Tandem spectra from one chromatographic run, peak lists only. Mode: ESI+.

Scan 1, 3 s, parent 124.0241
  119.019 100
  101.009 23
  83.061 4
  124.024 2

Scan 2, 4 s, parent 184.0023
  101.950 100
  137.971 78
  119.960 62
  161.040 54
  160.987 17
  143.031 11
  155.981 11
  142.976 9
  119.019 9
  119.029 8
  179.051 4
  184.004 3
  125.108 3
  102.091 3
  118.035 3
  178.997 2
  67.016 2
  90.110 2

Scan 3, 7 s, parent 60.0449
  60.045 100
  60.064 90
  60.058 21
  60.358 2

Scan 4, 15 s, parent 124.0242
  119.019 100
  101.009 22
  83.061 3
  124.024 2

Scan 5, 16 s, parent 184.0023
  101.950 100
  119.960 66
  161.040 57
  137.971 54
  160.987 18
  143.031 11
  119.030 10
  119.019 10
  102.091 9
  155.981 8
  142.977 8
  184.004 3
  179.052 3
  101.009 3
  160.045 3
  125.108 3
  137.040 2
  120.020 2

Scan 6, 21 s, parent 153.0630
  153.064 100
  129.933 45
  138.078 14
  141.822 14

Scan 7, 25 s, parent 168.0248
  145.009 100
  109.076 68
  121.994 42
  117.960 21
  163.020 18
  140.003 11
  121.016 10
  144.032 9
  118.968 9
  103.983 5
  168.026 5
  76.934 5
  80.086 4
  86.077 4

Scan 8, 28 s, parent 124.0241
  119.019 100
  101.009 23
  83.061 3
  124.024 2
  82.998 1

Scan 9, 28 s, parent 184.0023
  101.950 100
  137.971 72
  161.040 68
  119.960 67
  160.986 19
  155.981 10
  179.052 9
  143.030 9
  119.019 9
  119.030 8
  102.092 8
  142.976 7
  178.999 4
  125.108 3
  101.009 3
  160.046 2
  69.056 2

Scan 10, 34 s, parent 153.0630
  153.064 100
  129.932 17

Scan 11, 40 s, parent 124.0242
  119.019 100
  101.009 22
  83.061 2
  124.024 2
  82.999 2

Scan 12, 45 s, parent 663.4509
  495.265 100
  439.202 52
  607.390 44
  327.077 40
  383.139 38
  663.453 36
  551.327 27
  57.071 12
  437.192 5
  147.117 3
  251.047 3
  551.420 1
  59.061 1

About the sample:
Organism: Homo sapiens
Mass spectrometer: Q-Exactive HF
Study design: Metabolomic and lipidomic profiling of samples from people taking part in intensive mindfulness training retreats. Samples were collected before and after the training to look for molecular changes linked to mindfulness.
This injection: time: before training; treatment: before mindfulness training (control)
Data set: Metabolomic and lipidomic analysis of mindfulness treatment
